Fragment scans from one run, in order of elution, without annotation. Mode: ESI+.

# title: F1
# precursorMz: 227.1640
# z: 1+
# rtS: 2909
#Product m/z, Int.
54.9720, 999
72.9891, 196
83.0270, 448

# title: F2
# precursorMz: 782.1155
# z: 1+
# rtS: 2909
#Product m/z, Int.
88.0531, 283
184.0020, 999
525.7841, 57
552.9740, 148
584.8900, 105

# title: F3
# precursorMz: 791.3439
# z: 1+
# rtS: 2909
#Product m/z, Int.
102.1371, 141
121.0680, 45
142.0450, 68
184.1870, 251
314.3700, 623
315.3150, 999
775.2971, 249

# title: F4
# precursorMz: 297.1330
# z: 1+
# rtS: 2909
#Product m/z, Int.
54.9071, 478
56.9411, 223
69.0100, 100
73.0241, 259
81.0571, 278
83.0460, 107
85.0990, 84
91.0910, 304
97.0410, 155
225.0410, 390
226.0200, 163
227.0380, 999
229.1871, 90
283.0390, 177

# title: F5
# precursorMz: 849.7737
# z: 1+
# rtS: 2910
#Product m/z, Int.
83.0800, 217
97.0680, 188
313.0521, 146
549.4530, 312
550.5171, 632
551.4790, 430
552.4070, 354
552.8860, 210
575.5031, 571
576.4680, 999
576.7810, 246
577.6550, 177
578.5140, 389
666.2950, 146

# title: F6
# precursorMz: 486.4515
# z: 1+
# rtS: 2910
#Product m/z, Int.
58.9501, 196
59.9690, 929
88.0620, 546
102.1260, 999
202.0970, 56
245.2020, 66
357.9960, 45
359.2450, 48
367.7421, 53
374.7440, 55
401.4281, 73
402.6581, 111
415.0030, 52
446.8000, 50

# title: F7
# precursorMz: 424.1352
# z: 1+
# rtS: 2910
#Product m/z, Int.
89.0800, 81
99.1190, 999
102.0820, 53
239.1210, 65
351.8871, 49
352.3030, 42
353.6740, 175
381.7870, 71

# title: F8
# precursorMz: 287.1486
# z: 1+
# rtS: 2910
#Product m/z, Int.
56.8910, 95
72.9540, 148
80.9111, 149
82.9551, 115
95.0841, 149
97.1311, 95
99.0470, 999
111.0561, 243
120.9741, 93
124.9460, 108
147.0370, 93
149.1460, 112
160.9501, 136
203.2161, 169

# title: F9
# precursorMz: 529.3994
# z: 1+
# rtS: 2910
#Product m/z, Int.
102.0650, 999
103.0540, 222
104.1320, 201
184.0470, 237
511.3630, 64

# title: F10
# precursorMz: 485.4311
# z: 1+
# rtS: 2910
#Product m/z, Int.
58.9880, 522
87.9840, 94
100.8550, 118
102.1360, 999
103.0650, 132
202.0540, 294
303.3330, 68
356.9590, 120
357.7230, 300
373.6770, 202
384.4160, 64
401.8520, 192
467.1130, 62
468.4020, 63

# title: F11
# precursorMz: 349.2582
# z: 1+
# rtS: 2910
#Product m/z, Int.
56.9380, 288
58.9320, 57
60.0200, 45
71.0260, 101
80.9461, 51
85.0370, 63
88.1061, 224
98.9171, 103
102.0120, 999
146.9940, 716
149.0190, 189
163.0841, 50
228.8970, 61
331.3000, 52

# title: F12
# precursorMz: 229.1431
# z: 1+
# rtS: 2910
#Product m/z, Int.
54.9031, 103
68.9551, 139
83.0610, 59
88.1210, 88
100.0721, 999
113.9861, 117
115.0331, 69

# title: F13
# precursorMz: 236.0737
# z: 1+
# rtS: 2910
#Product m/z, Int.
55.9440, 220
57.0060, 999
57.9400, 378
59.0080, 108
71.0221, 105
74.0291, 160
88.9561, 103
95.0220, 499
102.0870, 370
140.9470, 470
175.8200, 117
179.0321, 474
180.0230, 735
219.0891, 898

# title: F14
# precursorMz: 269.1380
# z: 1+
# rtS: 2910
#Product m/z, Int.
54.9450, 413
55.9830, 133
56.9460, 471
70.0970, 73
70.9980, 166
99.0530, 999
100.0480, 447
137.0980, 64
158.1320, 418
195.9780, 104
205.8650, 72
210.0261, 117
214.0620, 89
252.1811, 114

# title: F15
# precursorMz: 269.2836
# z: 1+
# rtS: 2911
#Product m/z, Int.
54.8940, 328
56.9341, 168
68.9591, 81
70.9750, 51
81.0660, 81
83.0361, 115
99.0400, 999
111.1121, 40
125.0460, 47

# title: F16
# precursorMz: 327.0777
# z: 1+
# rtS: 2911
#Product m/z, Int.
56.9250, 66
72.9810, 47
91.0281, 68
99.0560, 200
102.0640, 57
153.0250, 56
154.0440, 67
221.0700, 601
225.0000, 253
234.1060, 45
239.0560, 999

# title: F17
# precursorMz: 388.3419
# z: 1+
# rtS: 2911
#Product m/z, Int.
56.9110, 131
70.9841, 114
73.0150, 76
89.0230, 46
101.0350, 229
111.0011, 492
129.0230, 999
147.0000, 448
226.0140, 41
227.0570, 51
227.9781, 44
240.8841, 43
285.0020, 115
355.1070, 128

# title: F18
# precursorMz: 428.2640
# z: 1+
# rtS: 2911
#Product m/z, Int.
57.0311, 136
71.0550, 192
121.1040, 111
122.1261, 65
139.1380, 281
140.1060, 145
185.0830, 248
186.1151, 136
203.1241, 999
204.1030, 643

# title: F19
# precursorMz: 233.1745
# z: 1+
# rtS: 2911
#Product m/z, Int.
56.9061, 999
92.9580, 282
94.9880, 259
104.9840, 316
107.1070, 302
121.0391, 275
134.9330, 242
159.0740, 308
163.1070, 276
173.1690, 233
177.1490, 272
186.9831, 248
191.0730, 351
215.2100, 279

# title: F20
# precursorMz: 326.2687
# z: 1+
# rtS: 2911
#Product m/z, Int.
56.9690, 133
58.9660, 312
70.9621, 77
85.0210, 55
117.1030, 41
121.0041, 84
146.9531, 56
183.0351, 162
241.9850, 999
284.1220, 76

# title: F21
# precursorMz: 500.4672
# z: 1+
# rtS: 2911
#Product m/z, Int.
58.9231, 124
74.0391, 999
74.9610, 218
81.0871, 55
102.1240, 282
117.0950, 105
202.2510, 45
235.1561, 52
335.3491, 73
358.7740, 57
371.3810, 43
371.9470, 53
381.1310, 62
386.1880, 69

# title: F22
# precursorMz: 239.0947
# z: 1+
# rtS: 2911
#Product m/z, Int.
56.9710, 332
72.9110, 210
89.0620, 237
91.0821, 451
96.1011, 260
97.0790, 236
102.0961, 312
105.0320, 206
108.9970, 297
123.0400, 230
169.9900, 447
176.9631, 198
211.7851, 201
222.0510, 999

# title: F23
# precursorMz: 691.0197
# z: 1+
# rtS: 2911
#Product m/z, Int.
369.2220, 462
380.7981, 783
412.8520, 260
455.8231, 299
464.8600, 589
505.4440, 288
506.8801, 480
521.9240, 437
525.0280, 395
527.0610, 290
548.7340, 586
549.1110, 999
554.0460, 266
581.1360, 360

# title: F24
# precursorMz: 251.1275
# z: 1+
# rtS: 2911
#Product m/z, Int.
56.9011, 110
58.9540, 999
94.9340, 108
99.0851, 269
119.9801, 116
148.9720, 243
153.0380, 92
177.1220, 52
233.1461, 113
251.1261, 457

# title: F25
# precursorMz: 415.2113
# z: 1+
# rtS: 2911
#Product m/z, Int.
70.9560, 107
72.9680, 101
74.0140, 91
98.9620, 93
102.0310, 115
111.0080, 145
119.0710, 999
120.0740, 525
129.1030, 277
146.8970, 95
202.1010, 144
344.9950, 121
345.8360, 179
346.1560, 121

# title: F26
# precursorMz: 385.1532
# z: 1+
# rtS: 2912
#Product m/z, Int.
91.0450, 159
148.9740, 224
151.0260, 187
167.0671, 199
169.1181, 194
221.1430, 217
222.9970, 284
225.0690, 629
225.9710, 216
227.0381, 999
239.0320, 358
240.8201, 450
298.2270, 202
301.0630, 332

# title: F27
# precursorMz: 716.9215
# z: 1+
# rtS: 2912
#Product m/z, Int.
385.6580, 395
426.8030, 511
427.6990, 783
442.7530, 360
469.8430, 749
484.8810, 606
511.8850, 917
515.6561, 397
522.8071, 577
543.8420, 460
564.7780, 414
579.9400, 999
592.9950, 365
606.9380, 650

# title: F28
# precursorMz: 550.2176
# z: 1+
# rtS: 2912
#Product m/z, Int.
221.1020, 52
222.2030, 50
225.0181, 54
240.0221, 70
241.0551, 85
242.0280, 40
356.7150, 373
384.8000, 999
426.8380, 557
468.8481, 310
510.9460, 207

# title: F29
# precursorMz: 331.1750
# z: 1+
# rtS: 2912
#Product m/z, Int.
54.9340, 55
57.0480, 189
71.0041, 59
73.0730, 53
81.0340, 139
91.0230, 145
91.9371, 107
95.1160, 147
99.0150, 999
108.0461, 68
116.9631, 57
270.8100, 67
313.0410, 87
313.3480, 59

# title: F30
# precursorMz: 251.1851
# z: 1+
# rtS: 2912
#Product m/z, Int.
56.9460, 524
58.9771, 999
59.9190, 353
88.0390, 314
98.9401, 295
101.0010, 326
149.8241, 356
195.9650, 312
207.9610, 187
210.0570, 224
223.9590, 212
233.9190, 290
234.2960, 301
235.0270, 795

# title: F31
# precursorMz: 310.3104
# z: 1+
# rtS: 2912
#Product m/z, Int.
57.0741, 387
58.9030, 776
59.9371, 143
69.0150, 167
71.0710, 151
81.0571, 101
95.1131, 139
97.0620, 319
101.0350, 999
102.1210, 130
109.0660, 140
125.0541, 91
131.0691, 111
265.0451, 214

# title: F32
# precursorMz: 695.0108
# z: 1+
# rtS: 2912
#Product m/z, Int.
73.0000, 125
149.0500, 357
167.0110, 256
220.9970, 620
225.0421, 720
239.0161, 999
295.0721, 767
299.0550, 744
369.1340, 547
429.7660, 157
513.7631, 269
528.7941, 226
555.9741, 599
587.8951, 164

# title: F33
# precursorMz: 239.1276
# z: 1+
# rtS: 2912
#Product m/z, Int.
57.0300, 435
58.9340, 159
72.9661, 322
83.0940, 119
89.0670, 478
91.0191, 683
95.0610, 188
105.0080, 651
109.0620, 216
123.1000, 113
133.0961, 135
162.9330, 133
183.0421, 139
221.0910, 999

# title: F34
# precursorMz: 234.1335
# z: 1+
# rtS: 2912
#Product m/z, Int.
56.9660, 999
81.0451, 42
95.0280, 53
101.0421, 41
118.0810, 48
119.0811, 48
123.1040, 95
133.0340, 48
179.0551, 994
217.1790, 56
219.0760, 48

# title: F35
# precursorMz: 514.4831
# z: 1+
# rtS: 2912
#Product m/z, Int.
85.0600, 85
88.1021, 999
94.9110, 56
126.9981, 82
222.1021, 60
285.1370, 54
327.4010, 78
355.2990, 174
358.6590, 77
372.9680, 91
386.3271, 87
386.7341, 215
460.1030, 75
498.4221, 58

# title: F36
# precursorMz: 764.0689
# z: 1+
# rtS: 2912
#Product m/z, Int.
88.0680, 211
102.0331, 999
184.0901, 129
185.1390, 67
286.1430, 228
294.1830, 82
361.8600, 72
486.5770, 64
504.3531, 93
537.0430, 179
539.1600, 71
577.3080, 82
667.8871, 119
746.5430, 85

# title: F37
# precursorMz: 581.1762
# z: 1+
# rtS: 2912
#Product m/z, Int.
88.0280, 175
102.0540, 142
197.0680, 660
198.0280, 251
353.6840, 222
381.9840, 506
411.1240, 255
412.2121, 584
423.8730, 999
465.8260, 553
466.3610, 115
507.9470, 519
549.9300, 534
564.1551, 106

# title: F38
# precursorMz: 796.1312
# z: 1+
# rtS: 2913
#Product m/z, Int.
88.0680, 99
94.9410, 62
102.1110, 999
184.0161, 178
322.1601, 61
355.1020, 84
553.6800, 60
556.1320, 91
588.0390, 58
644.9520, 86
738.3330, 59
739.1031, 82
746.2050, 96
782.6260, 141

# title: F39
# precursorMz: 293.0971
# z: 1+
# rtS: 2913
#Product m/z, Int.
56.9560, 152
58.9800, 109
69.1010, 51
101.1180, 999
123.0281, 921
135.1511, 62
138.9600, 51
149.0020, 170
163.0560, 58
177.1340, 72
196.8330, 104
219.0650, 50
237.1800, 114
257.1760, 50

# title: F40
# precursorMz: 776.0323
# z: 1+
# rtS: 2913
#Product m/z, Int.
384.7390, 479
400.7130, 170
426.7581, 547
441.7140, 225
468.8351, 587
483.8520, 265
510.9341, 999
514.7820, 602
526.8660, 173
542.9210, 692
578.9641, 479
591.8790, 260
606.0280, 354
716.0920, 623

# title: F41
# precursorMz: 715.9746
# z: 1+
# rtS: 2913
#Product m/z, Int.
356.6990, 278
384.7560, 615
399.7491, 181
400.7390, 193
426.7461, 816
441.7860, 318
468.8351, 608
483.8900, 230
509.8800, 182
510.8980, 999
514.7921, 395
542.9470, 339
578.9850, 512
605.9531, 403

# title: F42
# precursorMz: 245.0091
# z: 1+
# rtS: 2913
#Product m/z, Int.
54.9771, 999
55.9350, 479
56.9070, 487
69.0571, 352
72.9911, 369
83.0300, 872
84.0300, 523
99.0380, 821
118.9330, 953
133.0530, 505
144.9540, 411
160.9680, 533
162.9620, 910
216.9680, 588

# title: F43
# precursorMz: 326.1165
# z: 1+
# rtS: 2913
#Product m/z, Int.
56.9850, 161
58.9130, 544
85.0820, 128
87.9690, 174
89.0740, 116
117.0930, 126
120.9250, 168
164.9541, 53
183.0860, 177
240.7400, 54
241.9390, 999
266.0741, 81
284.1311, 102
308.2831, 64

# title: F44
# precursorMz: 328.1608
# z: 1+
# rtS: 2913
#Product m/z, Int.
56.9230, 59
73.0321, 72
88.0791, 55
91.0550, 75
98.9860, 141
102.0661, 78
111.0970, 41
221.0571, 836
225.0340, 404
226.9601, 42
239.0800, 999

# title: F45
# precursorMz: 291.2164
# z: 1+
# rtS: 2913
#Product m/z, Int.
56.9120, 377
58.9550, 152
81.0780, 133
94.9741, 111
105.0881, 165
109.0350, 137
120.9690, 999
147.0750, 91
149.0121, 143
162.9680, 71
197.0610, 377
213.0960, 113
231.1320, 118
273.1320, 95

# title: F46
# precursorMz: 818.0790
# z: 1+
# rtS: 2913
#Product m/z, Int.
184.0781, 999
359.0091, 132
392.3300, 118
426.8050, 356
428.9250, 201
442.8591, 124
456.6770, 126
468.8130, 140
499.7460, 132
525.8560, 147
536.9091, 121
552.9380, 578
621.5530, 125
757.8800, 236

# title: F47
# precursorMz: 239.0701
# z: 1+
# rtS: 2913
#Product m/z, Int.
57.0001, 431
66.9870, 123
68.9660, 155
72.9731, 369
91.0500, 920
102.0861, 801
105.0100, 474
109.0380, 204
119.1121, 130
123.0980, 146
133.1381, 307
183.1470, 167
193.0410, 125
221.1620, 999

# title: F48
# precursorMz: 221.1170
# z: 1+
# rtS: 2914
#Product m/z, Int.
72.9881, 736
73.9280, 430
87.0380, 105
88.0460, 94
91.0700, 999
92.1131, 440
92.9531, 54
95.0261, 51
161.9970, 68
166.0621, 80
176.1140, 79
179.9240, 45
193.9911, 73
207.9051, 46

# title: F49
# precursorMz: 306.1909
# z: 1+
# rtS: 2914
#Product m/z, Int.
72.9990, 134
88.0591, 507
98.9211, 999
111.0190, 65
112.0221, 58
150.8990, 44
163.9560, 57
227.0970, 45
263.9380, 64

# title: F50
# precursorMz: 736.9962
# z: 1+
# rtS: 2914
#Product m/z, Int.
102.1240, 999
356.7010, 254
384.6530, 729
399.7600, 228
426.7860, 450
468.7780, 520
483.8111, 256
484.4961, 179
510.8281, 452
525.9741, 354
553.1100, 467
584.9971, 358
616.7560, 221
658.8831, 436

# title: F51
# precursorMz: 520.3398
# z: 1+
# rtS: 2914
#Product m/z, Int.
73.9550, 77
85.0290, 65
86.0001, 103
88.1031, 472
133.1110, 95
159.0271, 89
167.0180, 64
184.0540, 999
264.2570, 121
299.0980, 245
299.9160, 218
383.3390, 165
416.0200, 148
502.3810, 136

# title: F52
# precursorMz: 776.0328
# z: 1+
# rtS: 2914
#Product m/z, Int.
386.7090, 286
428.8070, 360
444.0170, 194
470.7291, 396
512.9041, 999
516.7960, 254
544.8020, 400
545.1490, 158
554.9880, 163
581.0541, 268
584.0980, 115
594.0000, 150
608.0261, 252
718.1580, 270

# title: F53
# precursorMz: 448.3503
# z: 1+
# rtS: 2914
#Product m/z, Int.
56.9141, 158
70.9910, 374
73.0790, 99
85.0770, 215
91.0680, 74
99.0720, 160
149.0470, 999
149.8690, 349
166.9120, 193
167.9671, 72
359.6631, 74
360.8221, 64
361.8311, 143
362.3120, 195

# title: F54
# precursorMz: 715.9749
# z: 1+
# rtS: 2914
#Product m/z, Int.
385.7530, 629
400.7480, 340
426.8100, 342
427.7610, 759
441.8630, 294
469.8050, 670
483.6700, 317
484.8370, 386
511.8621, 999
522.7341, 373
543.9771, 425
580.0710, 403
592.9340, 302
606.9960, 465

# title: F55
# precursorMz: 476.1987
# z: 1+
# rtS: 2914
#Product m/z, Int.
142.0970, 999
149.0030, 383
149.9460, 305
167.1000, 406
222.0010, 345
222.9500, 340
226.0411, 485
228.0281, 303
238.9940, 385
240.1150, 594
241.1100, 392
298.1971, 412
301.0660, 435
372.0620, 486

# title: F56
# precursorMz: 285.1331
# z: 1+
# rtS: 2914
#Product m/z, Int.
54.9550, 196
56.9631, 426
62.9631, 257
70.9951, 211
83.0220, 161
88.0710, 232
99.0791, 509
125.0701, 134
141.9930, 340
143.1040, 197
144.1221, 230
160.9440, 152
268.8300, 357
285.1350, 999

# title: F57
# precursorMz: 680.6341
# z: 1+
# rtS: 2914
#Product m/z, Int.
312.1820, 126
360.7281, 51
439.1011, 50
472.9100, 52
495.2851, 248
529.6880, 54
551.3480, 244
551.8391, 98
556.8080, 141
607.4830, 335
611.8171, 70
662.6011, 201
663.6161, 185
680.6380, 999

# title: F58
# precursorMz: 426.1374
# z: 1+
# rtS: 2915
#Product m/z, Int.
85.0070, 79
88.0840, 128
101.0321, 190
101.9960, 80
123.0270, 62
228.8680, 509
247.1020, 60
271.0420, 100
288.9821, 77
303.3190, 76
355.7361, 999
369.7380, 101
383.6700, 296
398.1770, 54

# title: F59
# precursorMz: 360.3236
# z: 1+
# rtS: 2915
#Product m/z, Int.
54.9820, 108
56.9551, 147
71.0160, 167
81.0690, 77
91.0720, 66
97.1000, 83
99.0100, 999
100.0661, 450
109.0910, 82
177.0730, 121
226.1701, 49
269.0121, 54
270.1700, 246
341.3500, 146

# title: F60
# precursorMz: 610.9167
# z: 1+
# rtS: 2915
#Product m/z, Int.
239.1320, 336
284.9910, 275
285.9940, 171
298.8951, 241
300.1951, 161
354.9831, 960
356.0190, 999
356.4091, 297
384.7931, 193
415.9921, 174
468.7130, 189
510.9280, 165
514.9280, 206
542.8740, 225

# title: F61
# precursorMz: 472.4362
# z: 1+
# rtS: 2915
#Product m/z, Int.
74.0431, 116
89.1250, 96
102.1130, 999
149.1650, 65
230.9590, 64
353.2630, 82
358.6690, 79
374.6760, 98
384.4130, 90
402.4880, 86
409.0110, 76
416.0050, 70
427.0050, 103
431.4520, 63

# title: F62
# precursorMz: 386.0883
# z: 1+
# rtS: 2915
#Product m/z, Int.
73.0190, 145
74.0011, 188
91.0351, 108
149.0440, 202
167.0580, 164
221.1300, 115
222.1200, 205
225.0210, 396
225.9341, 510
239.0830, 195
239.9821, 223
295.9081, 97
300.1690, 192
357.8160, 999

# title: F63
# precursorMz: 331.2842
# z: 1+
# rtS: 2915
#Product m/z, Int.
54.9371, 94
57.0400, 167
70.9870, 105
82.9650, 107
90.9290, 95
95.0690, 191
99.0021, 999
107.9700, 87
109.1450, 156
117.1070, 109
149.0001, 100
229.0671, 204
271.0331, 173
313.1651, 160

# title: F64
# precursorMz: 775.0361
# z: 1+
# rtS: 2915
#Product m/z, Int.
314.3050, 643
315.2791, 999
355.8330, 51
425.7770, 129
440.7240, 54
467.8620, 116
482.8300, 107
509.9730, 179
513.7830, 64
541.9401, 77
551.9421, 63
577.8141, 52
604.9250, 60
715.0530, 60

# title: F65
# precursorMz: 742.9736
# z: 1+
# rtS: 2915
#Product m/z, Int.
184.1210, 144
411.7140, 334
412.0831, 121
426.9011, 229
453.7460, 266
472.8080, 114
494.8730, 120
495.8091, 345
509.8230, 138
510.8101, 413
525.0260, 304
537.9551, 604
577.8550, 145
619.8370, 999

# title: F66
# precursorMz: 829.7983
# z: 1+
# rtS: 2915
#Product m/z, Int.
95.0940, 46
96.8770, 41
109.1090, 45
184.0361, 235
225.2491, 59
506.7850, 41
523.5620, 478
570.6080, 999
646.5181, 66
770.4360, 48
811.9310, 41
829.8070, 118

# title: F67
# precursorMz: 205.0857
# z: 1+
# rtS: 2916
#Product m/z, Int.
54.9120, 333
56.9960, 323
119.1040, 432
120.0391, 261
123.9890, 360
125.0350, 293
133.0680, 685
136.0410, 262
149.0230, 613
150.0610, 999
159.9740, 774
161.1131, 329
177.9740, 731
190.9440, 297

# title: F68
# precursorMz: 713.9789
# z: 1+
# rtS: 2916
#Product m/z, Int.
354.7750, 556
382.6981, 851
424.8210, 999
439.8340, 402
466.8660, 636
481.8311, 232
508.8881, 873
512.7791, 459
513.1830, 425
519.8940, 300
541.0150, 420
562.7430, 334
577.0040, 565
604.0400, 291

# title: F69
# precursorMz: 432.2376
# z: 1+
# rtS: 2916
#Product m/z, Int.
68.9320, 60
73.0121, 91
91.0620, 84
98.9830, 95
111.0610, 110
119.0920, 999
133.0350, 103
135.0750, 371
137.0230, 48
212.0901, 63
344.0700, 62
355.3340, 45
362.0321, 195
415.0820, 80

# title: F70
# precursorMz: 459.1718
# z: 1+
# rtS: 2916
#Product m/z, Int.
102.1280, 374
149.0480, 454
159.0940, 339
167.0310, 582
225.0720, 999
226.0010, 460
239.0870, 807
240.1830, 428
281.2180, 362
299.0930, 441
299.8111, 501
300.2620, 456
370.0581, 295
383.1600, 368

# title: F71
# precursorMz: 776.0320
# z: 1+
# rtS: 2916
#Product m/z, Int.
88.0950, 907
401.7761, 490
429.6660, 615
472.0700, 628
497.8480, 443
512.7070, 434
514.0270, 526
517.9000, 432
545.8190, 798
550.0270, 999
580.8890, 699
581.9111, 866
609.0150, 651
719.0000, 587

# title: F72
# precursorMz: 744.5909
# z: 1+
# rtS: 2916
#Product m/z, Int.
184.1310, 999
413.7401, 102
456.0970, 62
471.0830, 60
497.7080, 121
512.8610, 159
526.9580, 81
538.7970, 43
539.8870, 180
579.6910, 47
603.5890, 396
604.0690, 47
621.9861, 73
629.6111, 59

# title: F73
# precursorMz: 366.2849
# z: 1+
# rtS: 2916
#Product m/z, Int.
56.9240, 999
58.9960, 513
81.0890, 168
85.0080, 309
95.1240, 154
99.1310, 184
101.0661, 636
115.0151, 307
125.0690, 131
149.0641, 129
157.0120, 290
171.0960, 89
247.9330, 93
305.9810, 115

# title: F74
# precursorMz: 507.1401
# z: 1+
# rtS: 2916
#Product m/z, Int.
88.0100, 112
102.0881, 190
123.0600, 881
124.1050, 599
176.9821, 95
353.8400, 314
371.2420, 92
381.4220, 440
381.8100, 999
423.6690, 553
465.7770, 408
466.2190, 121
490.3680, 136
491.3990, 107

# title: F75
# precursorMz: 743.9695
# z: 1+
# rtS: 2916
#Product m/z, Int.
384.7331, 347
412.6780, 437
427.8790, 185
454.5010, 170
454.8491, 424
469.6860, 220
496.8351, 604
511.7650, 924
525.7640, 172
538.9820, 999
578.9391, 186
620.6960, 330
621.0391, 684
743.9650, 628

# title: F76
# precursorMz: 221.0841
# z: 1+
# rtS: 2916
#Product m/z, Int.
56.9980, 51
73.0270, 144
75.0810, 54
91.0520, 180
93.0170, 76
148.9810, 999
176.9720, 74
208.9740, 59

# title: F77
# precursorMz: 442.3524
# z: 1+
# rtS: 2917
#Product m/z, Int.
56.9480, 55
58.9481, 237
59.9991, 103
70.9281, 64
88.0960, 999
99.9820, 214
102.0700, 368
115.0980, 48
352.0290, 57
352.7410, 72
353.1281, 168
356.2250, 44
357.0760, 60
372.8050, 70

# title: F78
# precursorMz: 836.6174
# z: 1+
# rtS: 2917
#Product m/z, Int.
86.0240, 113
184.0250, 999
185.0321, 116
577.6641, 68
654.5510, 331
655.1400, 63
749.1860, 45
777.5690, 65
778.5721, 130

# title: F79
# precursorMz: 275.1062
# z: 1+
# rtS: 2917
#Product m/z, Int.
56.9910, 171
66.9710, 80
71.0990, 118
105.0600, 999
107.0500, 122
108.9781, 150
123.0490, 132
132.9451, 83
147.0690, 79
149.0621, 251
158.9820, 97
197.0880, 240
201.0600, 80
257.2030, 207

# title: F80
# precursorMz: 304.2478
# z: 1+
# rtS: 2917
#Product m/z, Int.
54.9690, 61
69.0920, 443
72.9941, 48
81.0330, 46
88.1190, 115
99.0330, 190
111.1330, 999
113.0310, 212
199.2501, 56
214.9480, 49

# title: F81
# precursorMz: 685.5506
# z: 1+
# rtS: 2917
#Product m/z, Int.
73.0471, 172
183.9480, 86
225.0870, 145
239.0471, 89
285.0760, 110
299.2360, 82
355.0000, 92
355.9661, 313
358.9970, 229
359.9030, 154
429.1360, 135
430.0031, 216
570.4611, 999
571.0670, 108

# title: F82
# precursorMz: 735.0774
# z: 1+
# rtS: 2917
#Product m/z, Int.
88.1141, 358
184.0991, 262
260.1770, 174
327.8630, 178
424.9571, 218
466.9080, 302
509.0781, 370
511.8290, 175
512.7170, 179
543.7211, 201
550.9410, 999
580.0010, 171
582.9811, 191
657.0790, 421

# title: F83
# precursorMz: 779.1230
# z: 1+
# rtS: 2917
#Product m/z, Int.
102.0331, 328
428.7760, 506
429.9160, 511
471.9510, 684
512.9330, 468
513.9450, 950
514.2671, 330
517.8010, 475
526.9540, 350
545.8360, 501
549.9990, 437
566.8820, 457
581.9191, 999
588.3410, 470

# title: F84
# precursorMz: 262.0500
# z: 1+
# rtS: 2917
#Product m/z, Int.
56.9130, 105
70.0470, 155
71.0361, 165
81.0480, 91
98.9310, 774
111.0220, 126
141.1501, 146
148.0831, 92
159.0150, 182
160.0121, 321
172.9270, 152
177.9001, 999
206.0560, 103
244.0750, 149

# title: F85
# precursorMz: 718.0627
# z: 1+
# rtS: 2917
#Product m/z, Int.
88.1150, 999
386.8911, 137
427.9111, 120
430.9580, 119
444.8061, 207
472.4601, 164
481.7700, 104
486.9091, 155
514.7360, 109
526.0120, 259
539.9150, 287
553.7560, 213
568.6480, 119
610.0350, 105

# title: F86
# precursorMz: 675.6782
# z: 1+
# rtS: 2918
#Product m/z, Int.
161.0550, 127
184.0471, 292
355.7460, 269
369.3600, 999
383.6960, 236
384.0930, 218
398.8110, 235
425.8080, 543
440.7950, 187
467.8980, 557
482.8640, 215
509.9980, 541
525.0700, 182
551.9540, 628

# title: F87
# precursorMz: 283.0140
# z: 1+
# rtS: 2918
#Product m/z, Int.
54.9791, 106
88.1171, 371
142.0211, 999

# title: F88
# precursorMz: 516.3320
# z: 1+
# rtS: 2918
#Product m/z, Int.
88.0360, 209
89.0920, 60
102.0910, 999
119.0230, 178
355.3880, 133

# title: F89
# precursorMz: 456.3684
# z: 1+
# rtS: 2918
#Product m/z, Int.
56.8950, 42
74.0400, 142
84.9970, 116
88.0420, 92
102.0760, 999
170.8310, 52
231.2220, 80
355.8830, 61

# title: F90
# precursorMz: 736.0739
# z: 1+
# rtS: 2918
#Product m/z, Int.
73.9091, 172
88.1030, 161
102.0770, 999
383.7820, 67
425.9460, 75
428.8340, 77
467.8110, 54
482.7521, 88
483.8210, 54
509.7860, 143
525.0920, 189
552.0410, 145
621.0060, 92
657.8580, 91

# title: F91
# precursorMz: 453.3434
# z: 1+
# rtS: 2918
#Product m/z, Int.
72.1071, 55
81.0660, 56
83.0281, 64
92.8570, 77
137.1810, 55
177.9320, 63
209.1371, 191
210.1531, 200
226.0051, 119
300.9390, 78
336.1800, 235
375.3591, 64
434.8700, 66
435.3481, 999

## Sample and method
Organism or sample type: Homo sapiens
Mass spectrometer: Orbitrap Eclipse
Study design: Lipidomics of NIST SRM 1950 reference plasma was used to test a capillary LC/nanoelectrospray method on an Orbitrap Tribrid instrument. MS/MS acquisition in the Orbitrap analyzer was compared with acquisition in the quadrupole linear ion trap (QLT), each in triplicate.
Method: MS/MS in quadrupole linear ion trap
Material: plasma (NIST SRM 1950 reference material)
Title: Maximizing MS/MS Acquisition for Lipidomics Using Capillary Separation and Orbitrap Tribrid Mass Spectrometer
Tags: lipidomics, nanoLC, tribrid instrument
